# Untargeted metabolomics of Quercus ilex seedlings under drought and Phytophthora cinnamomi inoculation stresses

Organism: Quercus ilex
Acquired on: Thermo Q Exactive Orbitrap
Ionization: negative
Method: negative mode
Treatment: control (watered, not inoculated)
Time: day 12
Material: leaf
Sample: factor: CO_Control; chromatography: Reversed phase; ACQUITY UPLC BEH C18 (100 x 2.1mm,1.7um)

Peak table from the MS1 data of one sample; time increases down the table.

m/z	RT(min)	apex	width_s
89.024	0.03	1.1e6	2
207.931	0.07	6.2e6	23
112.982	0.07	2.2e6	2
215.010	0.08	4.3e6	24
112.982	0.08	2.2e6	4
89.024	0.08	1.1e6	3
241.892	0.09	6.7e6	22
232.944	0.09	1.4e6	22
336.887	0.09	7.9e5	22
219.051	0.09	4.0e6	28
309.879	0.09	1.4e6	22
248.960	0.09	7.9e5	23
78.959	0.12	7.0e6	2
89.024	0.12	1.1e6	2
91.004	0.12	7.0e6	6
78.959	0.15	7.0e6	3
113.989	0.15	6.9e6	2
89.024	0.15	1.2e6	6
78.959	0.18	6.4e6	1
113.989	0.19	6.3e6	2
112.990	0.19	2.1e6	11
100.934	0.21	2.8e6	4
78.959	0.21	7.0e6	2
154.928	0.23	1.0e6	22
100.934	0.24	2.7e6	3
78.959	0.25	6.4e6	5
78.959	0.26	6.0e6	1
196.895	0.28	2.2e6	22
91.004	0.29	7.2e6	4
78.959	0.29	6.7e6	3
216.928	0.29	6.5e6	22
100.934	0.29	2.8e6	3
198.936	0.29	3.4e6	23
112.982	0.32	2.9e6	11
98.974	0.32	7.9e5	12
100.934	0.34	3.2e6	5
112.982	0.34	2.4e6	4
91.004	0.35	6.3e6	8
112.982	0.35	2.5e6	3
112.990	0.35	2.2e6	6
190.928	0.36	1.2e6	2
231.931	0.37	1.6e6	2
237.897	0.37	1.0e6	2
78.959	0.37	6.0e6	1
212.939	0.37	1.7e6	1
184.944	0.37	1.6e6	1
262.921	0.38	3.2e6	1
232.932	0.38	1.4e6	1
278.937	0.38	1.1e6	2
256.955	0.38	9.3e5	2
164.944	0.39	4.5e6	1
275.906	0.39	2.4e6	2
148.950	0.39	2.1e6	2
192.939	0.39	2.0e6	1
226.927	0.39	1.4e6	2
294.902	0.39	1.3e6	1
264.963	0.39	9.2e5	2
392.905	0.39	3.0e6	2
262.930	0.39	2.8e6	3
322.941	0.39	2.0e6	2
292.958	0.39	1.4e6	2
389.887	0.39	1.0e6	2
324.930	0.39	1.0e6	2
158.970	0.39	9.7e5	3
506.885	0.39	9.6e5	2
114.988	0.40	5.9e6	2
332.938	0.40	9.5e5	3
102.989	0.40	1.9e6	2
587.906	0.40	1.8e6	2
426.919	0.40	8.8e5	2
502.918	0.41	7.3e6	2
473.926	0.41	3.6e6	2
131.984	0.41	2.3e6	3
586.905	0.41	2.2e6	2
358.944	0.41	2.1e6	2
614.900	0.41	1.4e6	2
532.874	0.41	1.3e6	2
730.880	0.41	1.2e6	2
516.897	0.41	7.7e6	2
501.921	0.41	7.1e6	2
472.925	0.41	6.2e6	2
276.954	0.41	4.7e6	3
474.923	0.41	3.8e6	2
390.933	0.41	2.6e6	2
588.904	0.41	2.1e6	2
418.894	0.41	1.8e6	3
616.898	0.41	1.7e6	2
602.882	0.41	1.4e6	2
304.915	0.41	1.3e6	3
312.903	0.41	1.3e6	2
615.901	0.41	1.3e6	2
488.902	0.41	1.2e6	2
729.881	0.41	1.0e6	2
630.877	0.41	9.9e5	2
417.892	0.41	8.8e5	2
303.912	0.42	3.3e6	2
146.961	0.42	1.1e6	3
454.927	0.42	3.9e6	1
470.903	0.42	3.4e6	1
312.951	0.42	1.2e6	3
189.931	0.42	8.7e5	3
228.963	0.43	6.4e6	2
408.934	0.43	6.2e6	1
227.966	0.43	5.3e6	1
356.921	0.43	4.1e6	1
100.934	0.43	4.1e6	1
132.923	0.43	3.9e6	1
576.857	0.43	1.8e6	1
134.988	0.43	1.8e6	1
210.992	0.43	1.3e6	1
476.921	0.43	1.3e6	3
606.876	0.43	1.2e6	1
136.983	0.43	8.2e5	2
326.901	0.43	7.2e6	2
362.941	0.43	5.8e6	1
462.876	0.43	4.2e6	1
478.850	0.43	2.8e6	1
446.902	0.43	2.4e6	1
546.837	0.43	2.4e6	1
530.863	0.43	2.0e6	1
614.825	0.43	1.6e6	2
176.962	0.43	1.3e6	2
598.851	0.43	1.1e6	1
514.889	0.43	1.0e6	1
204.957	0.43	1.0e6	2
258.917	0.43	9.3e5	1
430.928	0.43	8.5e5	1
682.812	0.43	8.4e5	1
548.835	0.43	8.2e5	1
410.863	0.44	4.3e6	1
316.948	0.44	3.4e6	2
552.858	0.44	1.4e6	1
468.897	0.44	1.2e6	2
698.786	0.44	8.9e5	1
494.825	0.44	8.8e5	1
804.743	0.44	8.2e5	1
416.883	0.44	7.2e6	2
448.831	0.44	6.2e6	1
500.845	0.44	5.8e6	1
516.818	0.44	5.7e6	1
380.844	0.44	4.5e6	1
212.921	0.44	4.3e6	2
484.871	0.44	3.4e6	2
584.806	0.44	3.3e6	1
568.832	0.44	2.9e6	1
400.909	0.44	2.8e6	2
532.792	0.44	2.8e6	1
600.780	0.44	2.7e6	1
652.793	0.44	2.0e6	1
668.767	0.44	1.9e6	1
287.085	0.44	1.7e6	1
518.816	0.44	1.7e6	1
736.755	0.44	1.6e6	1
464.805	0.44	1.6e6	1
752.729	0.44	1.4e6	1
684.741	0.44	1.3e6	1
382.841	0.44	1.3e6	1
636.819	0.44	1.2e6	1
616.754	0.44	1.2e6	1
371.046	0.44	1.2e6	1
720.781	0.44	1.1e6	1
602.778	0.44	1.0e6	1
534.790	0.44	1.0e6	1
836.690	0.44	8.1e5	1
355.072	0.44	7.9e5	1
309.079	0.45	6.3e6	1
341.027	0.45	6.2e6	1
409.014	0.45	6.0e6	1
393.041	0.45	4.9e6	1
477.002	0.45	3.8e6	1
492.976	0.45	3.2e6	1
424.989	0.45	2.7e6	1
560.963	0.45	2.1e6	1
222.050	0.45	2.1e6	2
544.989	0.45	1.9e6	1
461.028	0.45	1.8e6	1
377.066	0.45	1.3e6	1
174.102	0.45	1.2e6	2
156.078	0.45	9.1e5	1
238.024	0.45	8.9e5	1
197.093	0.45	5.7e6	1
186.929	0.45	9.5e5	1
311.110	0.46	6.4e6	2
180.931	0.46	5.3e6	1
102.957	0.46	4.9e6	1
271.081	0.46	3.5e6	2
232.944	0.46	1.5e6	1
335.157	0.46	1.0e6	1
116.928	0.46	4.5e6	1
118.931	0.46	2.3e6	1
114.020	0.46	1.7e6	1
391.041	0.46	8.8e5	1
98.956	0.47	7.6e6	1
162.839	0.47	7.4e6	2
170.902	0.47	7.0e6	1
160.842	0.47	7.0e6	2
132.946	0.47	6.9e6	1
216.928	0.47	6.6e6	2
305.064	0.47	6.6e6	2
134.895	0.47	6.6e6	2
